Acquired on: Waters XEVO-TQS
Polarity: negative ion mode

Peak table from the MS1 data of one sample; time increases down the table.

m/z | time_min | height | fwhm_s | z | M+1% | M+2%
123.427 | 2.04 | 1.6e6 | 24 | - | - | -
240.906 | 2.04 | 1.6e6 | 24 | - | - | -
450.302 | 2.08 | 8.9e6 | 74 | - | - | -
450.237 | 2.08 | 8.2e6 | 79 | - | - | -
125.732 | 2.08 | 2.4e6 | 16 | - | - | -
126.052 | 2.08 | 2.4e6 | 40 | - | - | -
169.139 | 2.08 | 1.5e6 | 34 | - | - | -
255.886 | 2.13 | 1.0e7 | 11 | - | - | -
255.822 | 2.13 | 9.6e6 | 21 | - | - | -
255.758 | 2.13 | 8.4e6 | 11 | - | - | -
256.014 | 2.13 | 7.6e6 | 11 | - | - | -
255.950 | 2.13 | 7.5e6 | 11 | - | - | -
256.078 | 2.13 | 7.2e6 | 16 | - | - | -
255.630 | 2.13 | 5.7e6 | 24 | - | - | -
201.342 | 2.13 | 3.8e6 | 21 | - | - | -
478.787 | 2.13 | 3.5e6 | 79 | - | - | -
124.003 | 2.13 | 2.5e6 | 53 | - | - | -
168.755 | 2.13 | 2.3e6 | 40 | - | - | -
284.246 | 2.13 | 1.9e6 | 26 | - | - | -
123.555 | 2.13 | 1.9e6 | 55 | - | - | -
159.152 | 2.13 | 1.6e6 | 32 | - | - | -
195.260 | 2.17 | 1.1e7 | 11 | - | - | -
197.244 | 2.17 | 1.1e7 | 13 | - | - | -
199.421 | 2.17 | 9.8e6 | 11 | - | - | -
196.156 | 2.17 | 7.8e6 | 11 | - | - | -
195.196 | 2.17 | 6.3e6 | 11 | - | - | -
201.982 | 2.17 | 4.3e6 | 13 | - | - | -
172.660 | 2.17 | 3.9e6 | 21 | - | - | -
201.470 | 2.17 | 3.9e6 | 11 | - | - | -
201.662 | 2.17 | 3.7e6 | 11 | - | - | -
174.837 | 2.17 | 3.3e6 | 21 | - | - | -
479.619 | 2.17 | 3.2e6 | 24 | - | - | -
174.581 | 2.17 | 2.8e6 | 37 | - | - | -
123.683 | 2.17 | 2.7e6 | 58 | - | - | -
174.645 | 2.17 | 2.6e6 | 13 | - | - | -
158.832 | 2.17 | 2.3e6 | 55 | - | - | -
153.390 | 2.17 | 2.3e6 | 13 | - | - | -
175.029 | 2.17 | 1.8e6 | 21 | - | - | -
93.080 | 2.17 | 1.4e6 | 24 | - | - | -
182.840 | 2.22 | 1.1e7 | 11 | - | - | -
182.648 | 2.22 | 9.7e6 | 11 | - | - | -
182.904 | 2.22 | 9.7e6 | 11 | - | - | -
134.695 | 2.22 | 9.7e6 | 16 | - | - | -
160.944 | 2.22 | 9.5e6 | 21 | - | - | -
182.968 | 2.22 | 9.3e6 | 11 | - | - | -
134.567 | 2.22 | 8.9e6 | 13 | - | - | -
135.143 | 2.22 | 8.7e6 | 16 | - | - | -
182.776 | 2.22 | 8.5e6 | 11 | - | - | -
182.712 | 2.22 | 8.4e6 | 11 | - | - | -
210.304 | 2.22 | 8.4e6 | 11 | - | - | -
183.096 | 2.22 | 8.2e6 | 11 | - | - | -
160.624 | 2.22 | 8.2e6 | 24 | - | - | -
135.079 | 2.22 | 8.1e6 | 16 | - | - | -
199.357 | 2.22 | 7.8e6 | 13 | - | - | -
198.205 | 2.22 | 7.6e6 | 11 | - | - | -
183.160 | 2.22 | 7.6e6 | 11 | - | - | -
184.888 | 2.22 | 6.8e6 | 8 | - | - | -
184.952 | 2.22 | 6.5e6 | 13 | - | - | -
156.079 | 2.22 | 5.8e6 | 13 | - | - | -
197.180 | 2.22 | 5.8e6 | 11 | - | - | -
161.136 | 2.22 | 5.7e6 | 18 | - | - | -
136.808 | 2.22 | 5.4e6 | 18 | - | - | -
155.758 | 2.22 | 4.9e6 | 16 | - | - | -
162.289 | 2.22 | 4.8e6 | 21 | - | - | -
153.774 | 2.22 | 4.4e6 | 13 | - | - | -
155.951 | 2.22 | 4.4e6 | 13 | - | - | -
153.838 | 2.22 | 4.3e6 | 11 | - | - | -
154.030 | 2.22 | 4.2e6 | 11 | - | - | -
153.902 | 2.22 | 4.1e6 | 16 | - | - | -
155.630 | 2.22 | 4.0e6 | 8 | - | - | -
201.854 | 2.22 | 3.9e6 | 13 | - | - | -
155.502 | 2.22 | 3.8e6 | 8 | - | - | -
170.548 | 2.22 | 3.7e6 | 16 | - | - | -
153.646 | 2.22 | 3.6e6 | 13 | - | - | -
156.015 | 2.22 | 3.6e6 | 13 | - | - | -
153.582 | 2.22 | 3.4e6 | 16 | - | - | -
196.220 | 2.22 | 3.4e6 | 13 | - | - | -
136.616 | 2.22 | 3.3e6 | 18 | - | - | -
182.391 | 2.22 | 3.3e6 | 11 | - | - | -
201.598 | 2.22 | 3.3e6 | 18 | - | - | -
137.128 | 2.22 | 3.1e6 | 24 | - | - | -
201.726 | 2.22 | 3.0e6 | 13 | - | - | -
137.192 | 2.22 | 2.6e6 | 18 | - | - | -
132.710 | 2.22 | 2.6e6 | 42 | - | - | -
174.773 | 2.22 | 2.2e6 | 21 | - | - | -
170.676 | 2.22 | 2.2e6 | 40 | - | - | -
136.296 | 2.22 | 2.0e6 | 37 | - | - | -
136.040 | 2.22 | 2.0e6 | 24 | - | - | -
170.484 | 2.22 | 1.8e6 | 18 | - | - | -
160.752 | 2.26 | 1.2e7 | 18 | - | - | -
162.481 | 2.26 | 1.1e7 | 11 | - | - | -
134.631 | 2.26 | 1.1e7 | 18 | - | - | -
162.417 | 2.26 | 1.1e7 | 13 | - | - | -
162.673 | 2.26 | 1.1e7 | 16 | - | - | -
162.993 | 2.26 | 1.1e7 | 13 | - | - | -
160.688 | 2.26 | 1.0e7 | 16 | - | - | -
160.496 | 2.26 | 1.0e7 | 13 | - | - | -
160.816 | 2.26 | 1.0e7 | 18 | - | - | -
160.880 | 2.26 | 9.7e6 | 18 | - | - | -
162.737 | 2.26 | 9.1e6 | 16 | - | - | -
162.545 | 2.26 | 8.8e6 | 11 | - | - | -
160.560 | 2.26 | 8.4e6 | 21 | - | - | -
161.072 | 2.26 | 8.3e6 | 16 | - | - | -
134.503 | 2.26 | 8.2e6 | 13 | - | - | -
161.008 | 2.26 | 7.8e6 | 18 | - | - | -
163.121 | 2.26 | 7.4e6 | 13 | - | - | -
160.368 | 2.26 | 7.4e6 | 16 | - | - | -
134.439 | 2.26 | 7.2e6 | 16 | - | - | -
164.850 | 2.26 | 7.0e6 | 13 | - | - | -
162.353 | 2.26 | 6.4e6 | 18 | - | - | -
136.680 | 2.26 | 6.1e6 | 11 | - | - | -
136.872 | 2.26 | 5.8e6 | 21 | - | - | -
136.744 | 2.26 | 5.7e6 | 11 | - | - | -
164.978 | 2.26 | 5.3e6 | 24 | - | - | -
134.375 | 2.26 | 5.0e6 | 16 | - | - | -
153.966 | 2.26 | 5.0e6 | 13 | - | - | -
137.064 | 2.26 | 4.9e6 | 13 | - | - | -
137.000 | 2.26 | 4.8e6 | 13 | - | - | -
135.207 | 2.26 | 4.7e6 | 13 | - | - | -
136.936 | 2.26 | 4.6e6 | 11 | - | - | -
164.914 | 2.26 | 4.3e6 | 21 | - | - | -
164.722 | 2.26 | 4.2e6 | 26 | - | - | -
161.200 | 2.26 | 4.0e6 | 16 | - | - | -
164.658 | 2.26 | 3.9e6 | 24 | - | - | -
153.710 | 2.26 | 3.7e6 | 16 | - | - | -
164.465 | 2.26 | 3.6e6 | 18 | - | - | -
165.106 | 2.26 | 3.4e6 | 66 | - | - | -
170.804 | 2.26 | 3.3e6 | 32 | - | - | -
123.811 | 2.26 | 3.0e6 | 87 | - | - | -
115.232 | 2.26 | 2.9e6 | 99 | - | - | -
170.868 | 2.26 | 2.9e6 | 40 | - | - | -
136.552 | 2.26 | 2.7e6 | 26 | - | - | -
136.424 | 2.26 | 2.7e6 | 18 | - | - | -
170.740 | 2.26 | 2.7e6 | 55 | - | - | -
136.360 | 2.26 | 2.5e6 | 13 | - | - | -
134.311 | 2.26 | 2.5e6 | 16 | - | - | -
164.337 | 2.26 | 2.4e6 | 24 | - | - | -
136.104 | 2.26 | 2.3e6 | 21 | - | - | -
135.271 | 2.26 | 2.3e6 | 13 | - | - | -
125.668 | 2.26 | 2.1e6 | 34 | - | - | -
125.860 | 2.26 | 2.1e6 | 45 | - | - | -
135.719 | 2.26 | 2.1e6 | 26 | - | - | -
255.694 | 2.30 | 7.6e6 | 24 | - | - | -
257.807 | 2.30 | 7.4e6 | 16 | - | - | -
160.432 | 2.30 | 6.9e6 | 18 | - | - | -
160.304 | 2.30 | 4.8e6 | 24 | - | - | -
164.529 | 2.30 | 3.3e6 | 21 | - | - | -
257.231 | 2.30 | 2.4e6 | 16 | - | - | -
92.823 | 2.30 | 1.8e6 | 16 | - | - | -
425.849 | 2.30 | 1.7e6 | 18 | - | - | -
257.679 | 2.35 | 5.5e6 | 26 | - | - | -
132.582 | 2.35 | 2.8e6 | 11 | - | - | -
401.843 | 2.35 | 1.9e6 | 21 | - | - | -
164.593 | 2.39 | 4.3e6 | 24 | - | - | -
198.845 | 2.39 | 2.9e6 | 37 | - | - | -
430.265 | 2.39 | 2.6e6 | 11 | - | - | -
199.101 | 2.39 | 2.1e6 | 32 | - | - | -
404.148 | 2.39 | 1.9e6 | 16 | - | - | -
401.779 | 2.39 | 1.7e6 | 18 | - | - | -
403.764 | 2.39 | 1.5e6 | 16 | - | - | -
198.909 | 2.43 | 3.4e6 | 21 | - | - | -
198.973 | 2.43 | 3.4e6 | 13 | - | - | -
198.781 | 2.43 | 3.0e6 | 34 | - | - | -
199.037 | 2.43 | 2.6e6 | 24 | - | - | -
430.393 | 2.43 | 2.5e6 | 13 | - | - | -
259.215 | 2.43 | 2.4e6 | 16 | - | - | -
431.738 | 2.43 | 2.3e6 | 16 | - | - | -
258.959 | 2.43 | 2.3e6 | 16 | - | - | -
198.525 | 2.43 | 2.1e6 | 16 | - | - | -
402.419 | 2.43 | 2.0e6 | 18 | - | - | -
401.971 | 2.43 | 2.0e6 | 11 | - | - | -
198.589 | 2.43 | 2.0e6 | 16 | - | - | -
404.404 | 2.43 | 1.7e6 | 13 | - | - | -
432.058 | 2.43 | 1.4e6 | 11 | - | - | -
430.137 | 2.48 | 2.9e6 | 18 | - | - | -
430.073 | 2.48 | 2.5e6 | 16 | - | - | -
430.009 | 2.48 | 2.1e6 | 18 | - | - | -
404.340 | 2.48 | 1.8e6 | 13 | - | - | -
401.907 | 2.48 | 1.8e6 | 26 | - | - | -
432.506 | 2.48 | 1.1e6 | 13 | - | - | -
402.227 | 2.52 | 1.8e6 | 16 | - | - | -
402.035 | 2.52 | 1.7e6 | 21 | - | - | -
403.892 | 2.52 | 1.4e6 | 16 | - | - | -
402.676 | 2.52 | 1.3e6 | 11 | - | - | -
258.447 | 2.52 | 1.2e6 | 16 | - | - | -
402.163 | 2.57 | 2.1e6 | 16 | - | - | -
432.442 | 2.57 | 1.3e6 | 13 | - | - | -
259.151 | 2.61 | 3.3e6 | 8 | - | - | -
404.084 | 2.61 | 2.2e6 | 8 | - | - | -
429.881 | 2.61 | 2.0e6 | 26 | - | - | -
429.753 | 2.61 | 1.8e6 | 21 | - | - | -
430.329 | 2.61 | 1.7e6 | 18 | - | - | -
258.895 | 2.61 | 1.6e6 | 21 | - | - | -
258.319 | 2.61 | 1.4e6 | 18 | - | - | -
253.069 | 2.61 | 1.3e6 | 18 | - | - | -
135.079 | 2.65 | 5.6e6 | 18 | - | - | -
160.560 | 2.70 | 1.1e7 | 18 | - | - | -
160.752 | 2.70 | 1.1e7 | 16 | - | - | -
162.609 | 2.70 | 1.1e7 | 16 | - | - | -
162.545 | 2.70 | 1.1e7 | 18 | - | - | -
162.673 | 2.70 | 1.0e7 | 18 | - | - | -
162.737 | 2.70 | 9.5e6 | 18 | - | - | -
160.880 | 2.70 | 9.4e6 | 24 | - | - | -
162.929 | 2.70 | 9.2e6 | 18 | - | - | -
162.801 | 2.70 | 9.2e6 | 18 | - | - | -
134.951 | 2.70 | 8.7e6 | 13 | - | - | -
161.008 | 2.70 | 8.5e6 | 21 | - | - | -
162.993 | 2.70 | 8.5e6 | 21 | - | - | -
155.887 | 2.70 | 8.2e6 | 11 | - | - | -
160.688 | 2.70 | 8.2e6 | 24 | - | - | -
161.072 | 2.70 | 8.2e6 | 13 | - | - | -
160.432 | 2.70 | 8.1e6 | 18 | - | - | -
134.631 | 2.70 | 7.7e6 | 16 | - | - | -
134.759 | 2.70 | 7.5e6 | 21 | - | - | -
135.015 | 2.70 | 7.0e6 | 16 | - | - | -
164.529 | 2.70 | 7.0e6 | 18 | - | - | -
163.057 | 2.70 | 6.7e6 | 21 | - | - | -
164.850 | 2.70 | 6.7e6 | 21 | - | - | -
134.887 | 2.70 | 6.6e6 | 16 | - | - | -
134.695 | 2.70 | 6.4e6 | 13 | - | - | -
135.143 | 2.70 | 6.1e6 | 16 | - | - | -
134.823 | 2.70 | 6.0e6 | 16 | - | - | -
184.696 | 2.70 | 5.8e6 | 11 | - | - | -
155.823 | 2.70 | 5.5e6 | 11 | - | - | -
161.136 | 2.70 | 5.5e6 | 16 | - | - | -
134.503 | 2.70 | 5.5e6 | 16 | - | - | -
134.439 | 2.70 | 5.2e6 | 13 | - | - | -
155.694 | 2.70 | 5.2e6 | 16 | - | - | -
155.758 | 2.70 | 5.2e6 | 18 | - | - | -
155.951 | 2.70 | 4.9e6 | 18 | - | - | -
163.121 | 2.70 | 4.7e6 | 24 | - | - | -
155.630 | 2.70 | 4.5e6 | 8 | - | - | -
136.936 | 2.70 | 4.1e6 | 18 | - | - | -
153.838 | 2.70 | 3.8e6 | 21 | - | - | -
164.401 | 2.70 | 3.5e6 | 24 | - | - | -
136.744 | 2.70 | 3.1e6 | 16 | - | - | -
135.207 | 2.70 | 3.0e6 | 11 | - | - | -
154.030 | 2.70 | 2.9e6 | 24 | - | - | -
168.691 | 2.70 | 2.4e6 | 53 | - | - | -
153.582 | 2.70 | 2.2e6 | 16 | - | - | -
199.293 | 2.74 | 9.3e6 | 18 | - | - | -
160.816 | 2.74 | 9.1e6 | 18 | - | - | -
160.944 | 2.74 | 7.9e6 | 21 | - | - | -
183.096 | 2.74 | 7.4e6 | 13 | - | - | -
134.567 | 2.74 | 7.1e6 | 13 | - | - | -
182.968 | 2.74 | 7.1e6 | 16 | - | - | -
211.841 | 2.74 | 6.9e6 | 11 | - | - | -
198.205 | 2.74 | 6.9e6 | 18 | - | - | -
183.032 | 2.74 | 6.7e6 | 11 | - | - | -
211.969 | 2.74 | 6.7e6 | 11 | - | - | -
211.905 | 2.74 | 6.5e6 | 11 | - | - | -
210.817 | 2.74 | 6.3e6 | 11 | - | - | -
182.584 | 2.74 | 6.1e6 | 13 | - | - | -
211.137 | 2.74 | 6.0e6 | 11 | - | - | -
195.196 | 2.74 | 5.8e6 | 18 | - | - | -
182.648 | 2.74 | 5.7e6 | 11 | - | - | -
182.840 | 2.74 | 5.6e6 | 13 | - | - | -
184.952 | 2.74 | 5.6e6 | 13 | - | - | -
182.776 | 2.74 | 5.5e6 | 13 | - | - | -
211.073 | 2.74 | 5.4e6 | 11 | - | - | -
211.009 | 2.74 | 5.4e6 | 11 | - | - | -
184.824 | 2.74 | 5.2e6 | 11 | - | - | -
212.033 | 2.74 | 5.1e6 | 11 | - | - | -
162.289 | 2.74 | 5.0e6 | 16 | - | - | -
183.160 | 2.74 | 5.0e6 | 13 | - | - | -
282.774 | 2.74 | 4.8e6 | 105 | - | - | -
172.980 | 2.74 | 4.7e6 | 40 | - | - | -
201.726 | 2.74 | 4.6e6 | 24 | - | - | -
164.658 | 2.74 | 4.6e6 | 21 | - | - | -
164.465 | 2.74 | 4.5e6 | 16 | - | - | -
172.788 | 2.74 | 4.2e6 | 32 | - | - | -
212.161 | 2.74 | 4.2e6 | 11 | - | - | -
164.593 | 2.74 | 4.1e6 | 24 | - | - | -
172.852 | 2.74 | 4.0e6 | 45 | - | - | -
184.568 | 2.74 | 3.9e6 | 11 | - | - | -
185.144 | 2.74 | 3.8e6 | 11 | - | - | -
183.224 | 2.74 | 3.7e6 | 11 | - | - | -
201.534 | 2.74 | 3.4e6 | 18 | - | - | -
196.284 | 2.74 | 3.3e6 | 18 | - | - | -
182.456 | 2.74 | 3.2e6 | 11 | - | - | -
136.872 | 2.74 | 3.0e6 | 13 | - | - | -
172.276 | 2.74 | 2.7e6 | 42 | - | - | -
210.561 | 2.74 | 2.7e6 | 11 | - | - | -
172.340 | 2.74 | 2.7e6 | 34 | - | - | -
136.552 | 2.74 | 2.4e6 | 18 | - | - | -
136.680 | 2.74 | 2.3e6 | 13 | - | - | -
132.966 | 2.74 | 1.8e6 | 18 | - | - | -
157.615 | 2.74 | 1.8e6 | 11 | - | - | -
133.030 | 2.74 | 1.7e6 | 13 | - | - | -
199.549 | 2.79 | 1.2e7 | 21 | - | - | -
195.260 | 2.79 | 1.1e7 | 18 | - | - | -
210.369 | 2.79 | 9.6e6 | 11 | - | - | -
199.421 | 2.79 | 9.6e6 | 18 | - | - | -
200.061 | 2.79 | 8.7e6 | 21 | - | - | -
199.357 | 2.79 | 8.4e6 | 21 | - | - | -
209.344 | 2.79 | 8.3e6 | 11 | - | - | -
211.777 | 2.79 | 7.0e6 | 11 | - | - | -
160.624 | 2.79 | 6.9e6 | 24 | - | - | -
210.881 | 2.79 | 6.7e6 | 11 | - | - | -
211.713 | 2.79 | 6.5e6 | 11 | - | - | -
196.156 | 2.79 | 6.5e6 | 18 | - | - | -
197.180 | 2.79 | 6.1e6 | 18 | - | - | -
210.753 | 2.79 | 6.0e6 | 11 | - | - | -
212.097 | 2.79 | 5.9e6 | 11 | - | - | -
184.888 | 2.79 | 5.8e6 | 11 | - | - | -
150.829 | 2.79 | 5.6e6 | 32 | - | - | -
210.433 | 2.79 | 5.4e6 | 11 | - | - | -
210.945 | 2.79 | 5.3e6 | 11 | - | - | -
182.520 | 2.79 | 5.2e6 | 11 | - | - | -
150.957 | 2.79 | 5.2e6 | 129 | - | - | -
201.470 | 2.79 | 4.9e6 | 13 | - | - | -
201.662 | 2.79 | 4.5e6 | 13 | - | - | -
211.649 | 2.79 | 4.2e6 | 11 | - | - | -
201.918 | 2.79 | 4.0e6 | 16 | - | - | -
211.521 | 2.79 | 3.8e6 | 13 | - | - | -
210.625 | 2.79 | 3.8e6 | 11 | - | - | -
201.982 | 2.79 | 3.7e6 | 16 | - | - | -
137.000 | 2.79 | 3.6e6 | 24 | - | - | -
199.165 | 2.79 | 3.6e6 | 21 | - | - | -
210.497 | 2.79 | 3.4e6 | 11 | - | - | -
201.278 | 2.79 | 3.3e6 | 13 | - | - | -
198.269 | 2.79 | 3.2e6 | 18 | - | - | -
211.201 | 2.79 | 3.1e6 | 11 | - | - | -
115.232 | 2.79 | 2.8e6 | 47 | - | - | -
125.668 | 2.79 | 2.8e6 | 50 | - | - | -
180.087 | 2.79 | 2.5e6 | 11 | - | - | -
153.966 | 2.79 | 2.5e6 | 13 | - | - | -
193.915 | 2.79 | 2.1e6 | 11 | - | - | -
197.116 | 2.79 | 2.1e6 | 16 | - | - | -
200.894 | 2.79 | 2.0e6 | 47 | - | - | -
451.134 | 2.79 | 1.9e6 | 16 | - | - | -
221.828 | 2.79 | 1.8e6 | 18 | - | - | -
284.310 | 2.79 | 1.5e6 | 29 | - | - | -
200.125 | 2.83 | 7.2e6 | 18 | - | - | -
283.158 | 2.83 | 6.3e6 | 21 | - | - | -
199.229 | 2.83 | 5.5e6 | 24 | - | - | -
151.213 | 2.83 | 5.4e6 | 42 | - | - | -
201.790 | 2.83 | 4.6e6 | 26 | - | - | -
172.468 | 2.83 | 4.2e6 | 21 | - | - | -
201.854 | 2.83 | 4.2e6 | 16 | - | - | -
196.220 | 2.83 | 4.1e6 | 21 | - | - | -
172.916 | 2.83 | 4.0e6 | 29 | - | - | -
123.619 | 2.83 | 3.8e6 | 24 | - | - | -
201.598 | 2.83 | 3.7e6 | 18 | - | - | -
175.029 | 2.83 | 3.5e6 | 29 | - | - | -
477.763 | 2.83 | 3.4e6 | 29 | - | - | -
173.044 | 2.83 | 3.4e6 | 29 | - | - | -
200.958 | 2.83 | 3.1e6 | 45 | - | - | -
201.406 | 2.83 | 3.1e6 | 16 | - | - | -
202.110 | 2.83 | 3.0e6 | 11 | - | - | -
174.837 | 2.83 | 3.0e6 | 42 | - | - | -
174.581 | 2.83 | 2.9e6 | 37 | - | - | -
202.046 | 2.83 | 2.5e6 | 16 | - | - | -
193.787 | 2.83 | 2.3e6 | 18 | - | - | -
283.670 | 2.83 | 2.3e6 | 24 | - | - | -
173.172 | 2.83 | 1.9e6 | 40 | - | - | -
117.281 | 2.83 | 1.6e6 | 21 | - | - | -
367.660 | 2.83 | 1.5e6 | 13 | - | - | -
257.423 | 2.87 | 8.7e6 | 13 | - | - | -
179.382 | 2.87 | 8.3e6 | 53 | - | - | -
255.182 | 2.87 | 7.6e6 | 87 | - | - | -
282.838 | 2.87 | 5.7e6 | 53 | - | - | -
254.670 | 2.87 | 5.0e6 | 45 | - | - | -
259.727 | 2.87 | 4.8e6 | 16 | - | - | -
170.740 | 2.87 | 4.2e6 | 32 | - | - | -
171.060 | 2.87 | 3.5e6 | 34 | - | - | -
174.517 | 2.87 | 3.4e6 | 18 | - | - | -
123.811 | 2.87 | 3.1e6 | 63 | - | - | -
172.404 | 2.87 | 2.9e6 | 32 | - | - | -
450.942 | 2.87 | 2.9e6 | 21 | - | - | -
260.047 | 2.87 | 2.8e6 | 13 | - | - | -
259.983 | 2.87 | 2.7e6 | 29 | - | - | -
125.796 | 2.87 | 2.6e6 | 58 | - | - | -
201.022 | 2.87 | 2.3e6 | 66 | - | - | -
179.831 | 2.87 | 2.2e6 | 82 | - | - | -
219.587 | 2.87 | 2.1e6 | 18 | - | - | -
255.374 | 2.92 | 1.2e7 | 18 | - | - | -
255.566 | 2.92 | 1.1e7 | 18 | - | - | -
257.551 | 2.92 | 1.1e7 | 16 | - | - | -
257.615 | 2.92 | 1.1e7 | 13 | - | - | -
255.822 | 2.92 | 1.1e7 | 13 | - | - | -
255.758 | 2.92 | 1.1e7 | 16 | - | - | -
255.694 | 2.92 | 1.0e7 | 16 | - | - | -
257.743 | 2.92 | 1.0e7 | 13 | - | - | -
255.630 | 2.92 | 1.0e7 | 16 | - | - | -
257.935 | 2.92 | 1.0e7 | 16 | - | - | -
257.871 | 2.92 | 1.0e7 | 13 | - | - | -
256.078 | 2.92 | 9.8e6 | 11 | - | - | -
257.807 | 2.92 | 9.8e6 | 13 | - | - | -
255.950 | 2.92 | 9.3e6 | 16 | - | - | -
257.999 | 2.92 | 9.0e6 | 11 | - | - | -
256.014 | 2.92 | 9.0e6 | 16 | - | - | -
257.295 | 2.92 | 8.9e6 | 13 | - | - | -
257.487 | 2.92 | 8.4e6 | 13 | - | - | -
255.886 | 2.92 | 8.3e6 | 16 | - | - | -
256.142 | 2.92 | 7.8e6 | 16 | - | - | -
257.359 | 2.92 | 6.8e6 | 13 | - | - | -
140.969 | 2.92 | 6.4e6 | 53 | - | - | -
259.855 | 2.92 | 6.0e6 | 11 | - | - | -
258.063 | 2.92 | 5.4e6 | 24 | - | - | -
